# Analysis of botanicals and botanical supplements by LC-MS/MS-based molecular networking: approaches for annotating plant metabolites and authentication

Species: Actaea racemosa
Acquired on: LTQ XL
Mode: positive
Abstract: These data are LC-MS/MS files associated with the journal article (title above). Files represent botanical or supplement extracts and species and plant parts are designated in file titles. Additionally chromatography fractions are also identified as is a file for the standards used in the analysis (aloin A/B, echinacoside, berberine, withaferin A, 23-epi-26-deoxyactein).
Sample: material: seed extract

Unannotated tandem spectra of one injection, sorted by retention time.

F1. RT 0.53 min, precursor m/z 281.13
265.02[100] 266.09[16] 248.96[11] 281.17[3]

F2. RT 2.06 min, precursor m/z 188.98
101.75[100] 171.08[30] 145.01[24] 57.80[22] 142.97[21] 89.81[14] 145.95[12] 69.83[10] 113.96[8] 161.03[5] 98.90[5] 115.84[5] 71.78[4] 73.95[3] 148.12[3] 147.06[2]

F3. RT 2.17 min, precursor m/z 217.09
189.01[100] 170.93[16] 198.99[13] 129.94[4] 143.07[2]

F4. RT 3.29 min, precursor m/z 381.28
201.06[100] 219.11[99] 363.23[44] 337.21[12] 280.29[11] 345.23[10] 261.06[9] 296.07[9] 181.02[8] 225.14[8] 315.26[8] 291.07[7] 201.96[6] 321.05[5] 335.11[5] 325.47[4] 365.39[4] 351.06[3] 381.28[3] 264.92[3] 317.57[3] 231.09[3]

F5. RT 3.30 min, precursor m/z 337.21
175.08[100] 319.21[71] 293.11[53] 337.29[30] 205.06[29] 277.07[18] 249.00[17] 217.08[17] 185.10[13] 212.37[11] 247.40[11] 281.11[11] 271.17[8] 327.81[7] 256.78[7] 288.68[7] 276.25[6] 307.14[6] 275.53[4] 229.22[4] 255.02[4] 242.06[3]

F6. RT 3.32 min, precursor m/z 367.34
205.11[100] 203.06[72] 185.07[50] 349.22[49] 187.02[42] 204.22[30] 307.14[26] 186.16[24] 277.26[19] 367.33[15] 337.08[10] 331.30[9] 303.29[9] 283.30[8] 311.30[8] 247.20[6] 319.11[5] 339.26[5] 267.09[3] 321.21[3] 265.06[3] 271.14[3]

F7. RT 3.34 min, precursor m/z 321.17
159.04[100] 303.28[61] 184.84[39] 321.09[32] 245.30[11] 189.08[11] 255.20[10] 248.98[9] 163.16[7] 239.65[7] 301.43[7] 247.20[6] 211.10[6] 277.00[6] 286.10[5] 268.24[5] 280.02[5] 257.21[5] 228.99[5] 251.30[4] 201.21[4] 263.11[4]

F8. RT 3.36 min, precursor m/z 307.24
289.20[100] 276.89[24] 145.04[16] 279.14[12] 247.04[10] 287.23[9] 240.96[8] 265.21[7] 175.12[6] 186.89[6] 146.80[6] 298.39[5] 199.43[5] 216.97[5] 307.39[5] 225.39[5] 277.76[5] 271.09[5] 229.20[5] 235.24[5] 185.00[5] 161.13[4]

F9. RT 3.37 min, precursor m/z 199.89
191.06[100] 170.06[26] 154.89[25] 181.89[14] 145.93[8] 161.06[5] 151.91[3] 173.02[2]

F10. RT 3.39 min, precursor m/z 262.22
244.12[100] 216.17[51] 234.17[30] 117.96[9] 129.92[5] 196.15[4]

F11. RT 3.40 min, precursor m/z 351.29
307.23[100] 189.07[50] 333.19[48] 263.13[39] 260.98[28] 351.41[27] 305.23[20] 315.14[11] 290.96[11] 216.91[11] 281.13[8] 190.15[8] 236.94[7] 243.34[7] 205.09[6] 282.37[6] 289.00[6] 276.10[6] 320.94[5] 217.80[5] 267.37[5] 276.94[5]

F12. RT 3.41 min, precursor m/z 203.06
185.08[100] 160.97[61] 182.20[35] 175.06[32] 143.06[15] 156.90[14] 194.12[12] 147.06[12] 121.51[10] 188.05[10] 183.15[10] 132.99[7] 94.87[6] 112.95[6] 203.33[6] 190.79[5] 173.06[5] 185.87[5] 106.94[5] 118.66[4] 172.43[4] 163.02[3]

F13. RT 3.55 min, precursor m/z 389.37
371.34[100] 359.38[94] 301.17[68] 227.15[41] 372.35[24] 209.12[22] 389.38[22] 203.04[17] 245.11[17] 370.71[11] 228.24[10] 360.59[9] 283.31[9] 299.01[8] 380.35[8] 211.08[7] 346.46[7] 274.20[5] 269.21[5] 345.46[5] 302.25[4] 341.43[4]

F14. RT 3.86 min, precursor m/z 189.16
101.86[100] 171.01[32] 144.97[30] 57.80[18] 143.03[17] 89.85[16] 113.88[8] 69.87[7] 145.92[5] 115.77[4] 147.02[3] 71.74[3] 161.12[2] 189.09[2]

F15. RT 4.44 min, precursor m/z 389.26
371.36[100] 359.39[53] 301.25[39] 227.13[29] 209.25[14] 211.18[12] 245.12[11] 389.38[8] 203.07[7] 329.47[5] 372.34[5] 346.05[4] 255.02[4] 273.02[4] 238.28[3] 299.25[3] 343.14[3] 315.35[3] 302.28[3] 365.89[2] 231.27[2] 156.19[2]

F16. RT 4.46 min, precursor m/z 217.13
189.06[100] 170.83[19] 199.12[17] 129.96[6]

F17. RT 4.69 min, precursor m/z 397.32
235.09[100] 397.20[43] 185.10[26] 379.26[18] 236.22[17] 382.27[11] 356.39[11] 310.29[10] 292.28[10] 388.72[8] 361.13[8] 341.17[8] 379.96[8] 276.85[8] 275.36[7] 366.98[7] 351.40[5] 203.92[5] 369.29[5] 323.06[4] 296.42[3] 307.69[3]

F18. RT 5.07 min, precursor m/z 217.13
188.95[100] 199.06[13] 171.08[12] 129.99[6] 142.98[2]

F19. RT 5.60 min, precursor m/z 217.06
189.07[100] 170.99[18] 199.10[16] 129.87[5] 142.99[2]

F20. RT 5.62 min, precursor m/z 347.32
287.23[100] 303.10[59] 185.11[37] 259.16[17] 315.15[6] 288.35[6] 347.28[5] 329.10[4] 186.03[3] 301.15[3] 291.23[2]

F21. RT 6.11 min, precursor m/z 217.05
189.07[100] 171.05[16] 199.04[13] 129.91[5] 143.01[3]

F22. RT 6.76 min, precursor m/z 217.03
189.08[100] 171.00[17] 198.92[14] 130.02[6] 143.00[3]

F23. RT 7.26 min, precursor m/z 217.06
189.07[100] 170.96[16] 199.06[15] 129.83[7] 143.13[2]

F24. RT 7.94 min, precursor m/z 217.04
189.02[100] 171.01[18] 199.05[13] 129.86[8] 142.85[3]

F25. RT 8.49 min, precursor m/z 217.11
189.07[100] 198.98[17] 171.02[16] 130.04[7]

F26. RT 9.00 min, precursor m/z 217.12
188.97[100] 171.04[16] 199.08[13] 129.97[5]

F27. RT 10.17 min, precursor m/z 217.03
189.02[100] 171.05[17] 199.03[13] 129.97[6] 143.01[3]

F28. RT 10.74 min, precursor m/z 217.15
189.02[100] 171.07[14] 199.04[11] 129.91[5]

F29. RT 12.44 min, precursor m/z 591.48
429.31[100] 561.38[60] 351.23[37] 363.15[24] 560.51[23] 381.42[21] 430.31[16] 365.27[14] 337.31[14] 573.42[7] 543.43[6] 562.42[6] 399.30[5] 338.14[5] 175.07[4] 529.28[4] 352.21[4] 232.10[3] 382.18[3] 309.23[3] 219.15[3] 397.30[2]

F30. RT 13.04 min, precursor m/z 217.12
188.99[100] 170.99[15] 199.04[12] 129.96[4] 142.98[2]

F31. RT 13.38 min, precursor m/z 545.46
309.19[100] 383.42[54] 185.02[38] 499.21[30] 455.29[17] 530.49[15] 310.24[15] 527.22[15] 483.46[12] 384.47[12] 528.37[9] 536.15[9] 328.94[8] 517.46[7] 539.44[7] 503.91[6] 500.33[6] 352.38[6] 284.23[5] 382.04[5] 426.13[5] 491.09[4]

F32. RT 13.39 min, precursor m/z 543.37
513.45[100] 381.26[67] 525.37[37] 309.29[26] 514.41[13] 382.22[9] 534.28[8] 363.33[6] 534.93[6] 351.32[6] 185.07[5] 273.19[5] 526.61[4] 326.85[3] 490.48[3] 414.60[3] 459.91[3] 421.77[2] 515.42[2] 308.29[2] 495.51[2] 426.16[2]

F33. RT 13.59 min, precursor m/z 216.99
189.14[100] 199.19[15] 171.02[15] 143.09[4] 129.87[3]

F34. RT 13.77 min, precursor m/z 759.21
303.23[100] 295.06[95] 701.78[29] 759.57[28] 277.00[24] 657.78[17] 597.46[16] 714.64[14] 626.86[12] 740.92[12] 241.08[11] 681.61[10] 639.19[9] 661.21[9] 741.60[8] 399.25[7] 430.35[7] 423.40[6] 697.55[6] 729.60[6] 465.26[6] 400.54[6]

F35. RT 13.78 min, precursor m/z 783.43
481.32[100] 480.30[60] 479.33[59] 489.33[6] 482.41[5] 461.39[3] 463.35[3] 488.35[3] 462.35[3] 336.25[3] 335.24[3] 765.77[2] 755.20[2]

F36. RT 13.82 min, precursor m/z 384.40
340.08[100] 306.37[46] 366.29[46] 196.03[32] 243.37[25] 335.51[19] 368.34[18] 191.27[17] 171.10[16] 365.56[16] 155.05[15] 338.51[14] 264.07[11] 271.21[11] 199.23[9] 237.92[8] 346.15[8] 362.56[7] 221.28[7] 323.18[6] 352.18[6] 270.29[6]

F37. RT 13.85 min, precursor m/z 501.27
347.21[100] 483.33[52] 339.33[16] 283.13[14] 465.41[12] 494.02[12] 305.16[10] 277.20[10] 210.90[9] 393.12[9] 249.28[9] 485.18[8] 429.21[8] 348.34[8] 255.04[8] 471.11[7] 247.06[7] 316.21[7] 375.32[7] 481.15[7] 439.47[6] 395.38[6]

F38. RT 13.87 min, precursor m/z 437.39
375.22[100] 377.27[24] 293.22[15] 419.27[13] 376.38[12] 437.33[5] 329.19[5] 428.08[3] 378.24[2] 335.25[2] 420.22[2]

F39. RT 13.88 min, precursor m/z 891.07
847.46[100] 867.87[97] 548.88[67] 457.06[64] 741.71[58] 626.67[52] 801.50[46] 295.12[39] 659.03[31] 575.17[30] 771.66[30] 671.45[30] 455.37[30] 504.38[26] 535.39[26] 324.14[25] 625.20[22] 459.25[19] 829.71[19] 319.04[14] 728.93[12] 833.74[12]

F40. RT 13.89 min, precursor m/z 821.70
803.69[100] 777.66[53] 759.64[21] 717.66[13] 699.63[11] 567.56[9] 761.64[8] 743.50[8] 603.58[7] 585.48[6] 785.62[3]

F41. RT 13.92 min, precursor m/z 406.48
349.44[100] 221.18[22] 388.18[12] 362.97[11] 397.59[10] 357.59[7] 132.97[7] 317.15[7] 340.51[7] 341.33[6] 239.24[5] 245.11[5] 199.41[5] 370.31[5] 360.38[4] 287.08[4] 240.19[4] 243.47[4] 342.41[4] 389.35[3] 177.06[3] 276.18[3]

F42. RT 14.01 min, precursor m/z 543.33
309.26[100] 502.13[25] 525.36[25] 363.22[24] 257.30[19] 184.85[16] 526.45[12] 534.24[12] 347.25[10] 524.10[9] 425.36[9] 528.46[8] 453.52[8] 373.38[7] 279.35[7] 505.01[6] 381.41[6] 462.34[5] 474.74[5] 283.32[5] 511.32[4] 385.23[4]

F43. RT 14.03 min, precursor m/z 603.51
441.28[100] 309.21[25] 572.37[19] 573.47[17] 442.38[16] 440.34[13] 543.33[10] 184.97[9] 339.29[6] 588.45[5] 545.60[5] 542.43[4] 559.34[4] 340.43[4] 494.45[4] 561.16[3] 317.39[3] 310.32[3] 480.15[3] 585.55[3] 439.26[2] 453.31[2]

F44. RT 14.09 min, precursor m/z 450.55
393.44[100] 409.25[75] 406.16[49] 199.04[44] 371.02[41] 433.48[38] 288.19[31] 289.31[31] 405.52[25] 176.98[22] 243.71[21] 221.17[17] 287.28[17] 331.55[17] 359.26[14] 413.89[14] 432.54[13] 230.16[13] 404.48[12] 238.94[12] 305.27[12] 410.03[12]

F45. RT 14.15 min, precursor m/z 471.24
309.26[100] 185.03[74] 295.09[16] 385.88[12] 277.03[10] 443.32[10] 453.26[10] 345.38[7] 411.37[7] 427.38[6] 462.26[6] 198.99[5] 177.18[5] 339.49[3] 310.15[3] 205.02[3] 399.34[2] 327.48[2]

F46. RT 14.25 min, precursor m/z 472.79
221.31[100] 361.22[75] 199.13[46] 243.02[45] 176.99[40] 450.58[33] 428.27[25] 265.06[23] 309.10[22] 437.42[16] 384.37[14] 455.45[14] 311.26[12] 286.02[12] 454.53[12] 154.76[11] 261.22[11] 443.35[10] 410.44[10] 444.78[10] 185.16[9] 328.36[8]

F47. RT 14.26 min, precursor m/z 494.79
437.37[100] 450.38[64] 494.46[35] 466.60[31] 433.02[24] 419.36[24] 482.48[23] 465.50[23] 476.57[23] 363.01[19] 376.77[17] 467.54[16] 284.20[16] 454.19[15] 331.14[13] 220.92[13] 449.16[13] 372.65[11] 395.26[11] 371.53[11] 451.35[11] 474.12[11]

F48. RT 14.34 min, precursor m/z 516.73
496.01[100] 499.49[100] 481.90[95] 476.49[71] 516.65[71] 458.34[64] 498.35[60] 489.01[53] 472.35[50] 430.60[44] 461.19[40] 444.18[40] 177.03[38] 221.29[33] 416.11[25] 357.87[24] 397.60[17] 438.76[16] 473.51[15] 494.65[14] 454.65[14] 492.54[14]

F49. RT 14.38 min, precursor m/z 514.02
505.47[100] 276.03[15] 254.14[12] 210.04[10] 232.14[9] 297.97[5] 364.31[4] 483.25[4] 320.06[4] 188.08[4] 462.04[3] 417.49[3] 496.53[3] 491.52[3] 218.23[3] 452.12[3] 296.87[3] 274.99[3] 221.13[2] 499.99[2] 484.12[2] 309.33[2]

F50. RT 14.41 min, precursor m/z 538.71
521.07[100] 481.44[99] 538.66[68] 419.34[44] 532.68[43] 509.48[42] 523.92[32] 283.13[31] 424.07[21] 377.59[17] 505.22[17] 464.35[15] 441.69[14] 281.10[14] 522.81[13] 518.29[12] 323.19[12] 265.28[11] 364.37[10] 506.48[9] 282.38[9] 395.79[8]

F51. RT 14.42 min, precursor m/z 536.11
527.39[100] 275.88[21] 254.19[19] 281.09[17] 232.01[14] 518.45[13] 528.04[13] 297.82[13] 519.26[11] 503.25[11] 232.79[11] 210.04[10] 505.11[8] 483.21[5] 505.91[4] 386.09[4] 484.11[4] 176.93[3] 265.30[3] 517.55[3] 524.81[3] 220.91[3]

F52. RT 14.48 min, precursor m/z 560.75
399.34[100] 560.56[24] 545.56[22] 543.46[21] 525.59[14] 542.49[13] 210.66[12] 512.82[10] 437.45[8] 428.26[8] 489.93[7] 514.41[7] 434.42[7] 552.58[6] 516.82[5] 397.49[5] 386.41[4] 509.03[4] 551.89[4] 331.38[4] 524.83[4] 503.43[4]

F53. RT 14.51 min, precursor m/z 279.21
247.06[100] 215.16[78] 186.93[36] 219.21[23] 201.03[16] 229.19[13] 191.04[7] 211.09[6] 261.25[5] 158.99[5] 173.01[5] 178.90[3] 205.19[3] 177.01[3]

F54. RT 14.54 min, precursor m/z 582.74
582.45[100] 525.30[80] 562.85[31] 564.70[29] 573.62[24] 536.20[15] 565.72[14] 558.13[12] 503.71[8] 220.95[8] 526.24[7] 210.70[7] 463.70[6] 493.65[6] 283.31[5] 438.62[5] 359.59[5] 449.29[4] 419.12[4] 305.33[4] 501.60[4] 548.36[3]

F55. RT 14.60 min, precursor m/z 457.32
339.25[100] 383.28[100] 365.22[98] 439.28[55] 295.04[26] 457.41[19] 384.31[15] 366.28[14] 440.28[11] 353.93[5] 340.43[5] 367.37[4] 309.15[3] 291.06[3] 410.94[2] 430.12[2] 412.16[2] 448.28[2]

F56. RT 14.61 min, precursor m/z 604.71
604.69[100] 575.46[33] 544.90[26] 574.09[24] 490.41[22] 586.61[20] 584.67[19] 515.29[17] 313.99[17] 561.40[16] 492.39[16] 456.95[15] 431.16[15] 589.62[15] 577.98[14] 199.13[14] 519.52[13] 560.31[13] 513.51[12] 583.52[12] 527.55[12] 419.51[11]

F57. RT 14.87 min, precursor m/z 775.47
727.55[100] 757.43[38] 579.36[32] 745.45[22] 577.25[14] 395.38[13] 455.46[12] 591.55[11] 427.25[9] 731.66[8] 381.29[7] 651.47[7] 728.46[7] 758.56[7] 739.59[6] 609.61[6] 425.37[6] 595.42[5] 563.43[5] 580.36[4] 606.28[4] 605.60[4]

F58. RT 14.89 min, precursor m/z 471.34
199.03[100] 295.19[74] 309.18[28] 277.11[19] 453.30[17] 205.03[8] 425.25[4] 217.03[4] 233.07[4] 249.05[3]

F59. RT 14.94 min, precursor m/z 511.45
451.58[100] 433.52[99] 493.32[93] 415.52[23] 397.45[22] 379.41[14] 405.42[11] 483.56[9] 475.60[8] 377.47[7] 267.18[7] 423.56[6] 361.40[6] 285.36[6] 294.52[6] 293.52[5] 220.91[5] 403.32[5] 387.48[5] 395.44[5] 393.62[5] 482.48[5]

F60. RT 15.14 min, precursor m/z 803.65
759.66[100] 585.51[90] 785.55[63] 699.65[51] 717.63[13] 743.54[11] 725.60[9] 741.68[7] 639.67[7] 525.63[7] 567.38[6] 681.63[5] 767.47[4] 671.57[4] 803.52[3] 657.68[3] 641.62[2]

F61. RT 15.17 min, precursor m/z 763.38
703.65[100] 745.59[43] 449.49[21] 719.67[18] 509.58[18] 431.46[13] 527.73[11] 413.48[9] 727.59[8] 333.40[8] 467.44[7] 545.58[6] 491.29[5] 393.21[5] 667.38[5] 718.49[4] 281.38[4] 293.44[3] 685.59[3] 395.38[3] 563.76[3] 544.45[3]

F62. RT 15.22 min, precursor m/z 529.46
511.38[100] 469.56[98] 451.53[75] 433.54[28] 493.28[15] 397.41[11] 415.44[9] 379.33[6] 411.49[4] 389.34[4] 471.00[4] 413.49[3] 373.05[3] 361.55[3] 475.50[3] 457.27[3] 405.39[3] 185.03[2] 319.44[2] 360.93[2] 387.75[2] 483.46[2]

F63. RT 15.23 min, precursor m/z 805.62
787.51[100] 761.56[92] 701.70[34] 743.64[19] 745.70[12] 587.62[11] 569.51[8] 683.69[7] 727.71[6] 551.64[4] 719.76[4] 641.56[3] 586.97[3] 527.58[2] 625.81[2]
